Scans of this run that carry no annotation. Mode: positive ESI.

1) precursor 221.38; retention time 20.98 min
strong (>30%): 196.66 202.05 221.38
medium (5-30%): 73.60 83.01 87.40 196.58 196.74
weak (<5%): 70.12 86.79 89.91 118.05 122.92 147.71 194.13 199.01

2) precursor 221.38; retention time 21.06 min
strong (>30%): 196.65 202.05 221.38
medium (5-30%): 73.59 83.01 87.40 196.57 196.60 196.70 196.73 201.97 202.14
weak (<5%): 53.20 78.44 79.70 87.43 142.37 183.47 196.55 196.62

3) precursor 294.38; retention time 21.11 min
strong (>30%): 196.65 202.05 221.38 294.38
medium (5-30%): 73.59 83.01 87.40 196.57 196.60 196.73 201.97 202.14
weak (<5%): 80.87 82.79 152.68 183.25 183.39 196.52 196.62 196.70 221.46 294.31

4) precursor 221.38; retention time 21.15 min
strong (>30%): 196.65 202.05 221.38
medium (5-30%): 73.59 83.01 87.40 196.57 196.73
weak (<5%): 52.91 87.42 97.79 111.04 113.87 144.85 165.53 177.14

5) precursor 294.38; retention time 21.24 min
strong (>30%): 196.65 202.06 221.38 294.39
medium (5-30%): 73.60 83.01 87.40 196.57 196.73 201.97
weak (<5%): 77.11 89.87 92.97 140.43 164.90 183.38 265.79

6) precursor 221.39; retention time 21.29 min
strong (>30%): 196.65 202.06 221.39
medium (5-30%): 73.59 83.01 87.40 196.57 196.60 196.70 196.73 201.98 202.14
weak (<5%): 58.96 82.83 87.38 118.74 140.23 163.86 183.45 187.57 202.08 202.10

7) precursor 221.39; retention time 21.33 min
strong (>30%): 196.65 202.06 221.39
medium (5-30%): 73.59 83.01 87.40 196.60 196.73 201.97
weak (<5%): 52.07 56.99 68.97 75.27 77.10 78.46 95.99 108.00 196.52

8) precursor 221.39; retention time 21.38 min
strong (>30%): 196.65 202.06 221.39
medium (5-30%): 73.59 83.01 87.40 196.57 196.73
weak (<5%): 62.05 67.02 81.94 97.64 183.45 193.90

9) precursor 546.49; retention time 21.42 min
strong (>30%): 196.65 202.06 221.39 294.37
medium (5-30%): 196.73 332.04
weak (<5%): 156.98 183.44 186.20 221.32 263.21 300.30 312.19 359.57 364.46

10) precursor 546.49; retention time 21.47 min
strong (>30%): 196.65 202.06 221.39 294.35
medium (5-30%): 196.56 201.97 332.03
weak (<5%): 147.01 171.20 173.91 183.44 196.52 199.21 247.58 251.00 263.24 312.19 358.37 359.37 364.46 456.27

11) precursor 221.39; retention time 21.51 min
strong (>30%): 196.65 202.06 221.39
medium (5-30%): 73.59 83.01 87.40 196.73 201.97
weak (<5%): 51.92 103.79 179.07 183.44 207.77

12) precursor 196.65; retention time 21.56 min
strong (>30%): 55.35 73.59 196.57 196.65 196.73
medium (5-30%): 54.37 83.01 87.40 87.42 107.23 132.65 179.82 183.07 187.21

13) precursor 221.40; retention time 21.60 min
strong (>30%): 196.65 202.06 221.39
medium (5-30%): 73.60 83.01 87.40 196.57 196.73 201.97 202.14
weak (<5%): 54.00 77.07 131.90 140.42 183.44

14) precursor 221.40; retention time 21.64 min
strong (>30%): 196.65 202.06 221.40
medium (5-30%): 73.60 73.60 87.40 196.57 196.60 196.70 196.73 201.97 202.14
weak (<5%): 70.56 83.01 87.42 89.89 138.03 183.44 188.26 188.68 196.62 213.44

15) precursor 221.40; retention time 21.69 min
strong (>30%): 196.65 202.05 221.39
medium (5-30%): 73.60 83.01 87.40 196.57 196.73 201.97 202.14
weak (<5%): 77.96 89.91 128.90 130.27 156.03 183.44 202.41

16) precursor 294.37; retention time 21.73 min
strong (>30%): 196.65 202.06 221.40 294.39
medium (5-30%): 73.60 83.01 87.38 87.40 196.57 196.60 196.73 201.97 202.14
weak (<5%): 87.42 94.61 138.04 182.79 183.01 183.37 185.85 196.55 196.70

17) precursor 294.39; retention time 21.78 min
strong (>30%): 196.65 202.05 221.40 294.39
medium (5-30%): 73.60 83.01 87.40 196.57 196.73 202.14
weak (<5%): 91.03 101.99 107.12 138.85 150.88 197.02

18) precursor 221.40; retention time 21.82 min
strong (>30%): 196.64 202.05 221.40
medium (5-30%): 73.60 83.01 87.40 196.56 196.72
weak (<5%): 54.46 83.90 126.92 135.06 183.44

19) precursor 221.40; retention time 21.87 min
strong (>30%): 196.64 202.05 221.40
medium (5-30%): 73.60 87.40 196.56 196.72 201.96
weak (<5%): 75.88 83.01 89.87 126.17 126.89 170.87 213.94

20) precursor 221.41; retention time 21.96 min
strong (>30%): 196.65 202.05 221.41
medium (5-30%): 73.59 73.60 83.01 87.40 196.56 196.60 196.69 196.73 201.96 202.13
weak (<5%): 72.81 73.59 87.37 87.38 153.87 168.93 183.44 196.74 202.21

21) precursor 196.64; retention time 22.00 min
strong (>30%): 55.35 73.59 196.65
medium (5-30%): 64.96 67.69 69.91 73.59 74.70 75.69 82.95 83.01 87.40 87.42 141.98 143.10 179.66 183.44 196.52 196.57 196.60 196.69 196.73

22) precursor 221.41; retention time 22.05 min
strong (>30%): 196.65 202.05 221.40
medium (5-30%): 73.59 73.59 87.40 196.57 196.60 196.70 196.73 201.97 202.13
weak (<5%): 59.64 70.11 73.58 73.60 74.28 79.98 83.00 87.38 89.26 164.91

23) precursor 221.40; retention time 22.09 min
strong (>30%): 196.65 202.05 221.40
medium (5-30%): 73.59 73.59 83.01 87.40 196.57 196.60 196.70 196.73 201.97 202.13
weak (<5%): 53.18 73.59 87.38 91.27 114.06 183.44 196.52 196.55 202.08

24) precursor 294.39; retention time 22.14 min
strong (>30%): 196.64 202.05 221.39 294.38
medium (5-30%): 73.60 83.00 87.40 196.56 196.59 196.72 201.97 202.13 294.34 294.44
weak (<5%): 72.24 73.59 87.42 90.41 183.01 183.44 226.26 286.51

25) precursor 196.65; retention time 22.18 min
strong (>30%): 55.35 73.60 196.56 196.64 196.72
medium (5-30%): 55.07 73.59 83.00 87.40 87.41 87.42 124.01 140.46 140.88 159.95 167.16 175.64 182.65 183.44 196.59 196.68 196.69

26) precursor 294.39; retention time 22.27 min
strong (>30%): 196.65 202.05 221.40 294.39
medium (5-30%): 83.00 87.40 196.57 196.73 201.96 202.13
weak (<5%): 87.42 140.32 158.87 171.21 183.01 194.92 264.30 267.83

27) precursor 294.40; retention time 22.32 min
strong (>30%): 196.64 202.05 221.40 294.33
medium (5-30%): 73.58 83.01 87.40 196.56 196.59 196.69 196.72 201.96 202.13
weak (<5%): 87.37 87.42 123.78 182.72 183.44 196.70 202.21 221.44 268.73

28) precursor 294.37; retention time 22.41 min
strong (>30%): 196.64 202.04 221.39 294.39
medium (5-30%): 83.00 87.40 196.72
weak (<5%): 75.11 102.16 145.28 155.82 166.91 183.44 195.61 256.30

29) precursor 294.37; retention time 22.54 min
strong (>30%): 196.64 202.05 221.37 294.39
medium (5-30%): 73.60 83.00 87.40 196.56
weak (<5%): 70.94 183.09 183.44 207.50 234.78 284.78

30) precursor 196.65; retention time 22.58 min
strong (>30%): 55.34 73.59 196.65
medium (5-30%): 73.59 73.60 75.26 82.08 83.00 85.88 87.37 87.40 87.41 87.42 103.68 129.00 183.44 185.16 196.57 196.60 196.69 196.73 196.80

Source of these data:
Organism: Streptomyces sp.
Study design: Mass spectrometry data of legonoxamine A, a hydroxamate siderophore from Streptomyces sp. MA37, deposited for GNPS.
Material: legonoxamine A (hydroxamate siderophore)
Method: HR-ESI-MS
Strain: MA37
Dataset: Legonoxamine A siderophore
Accession: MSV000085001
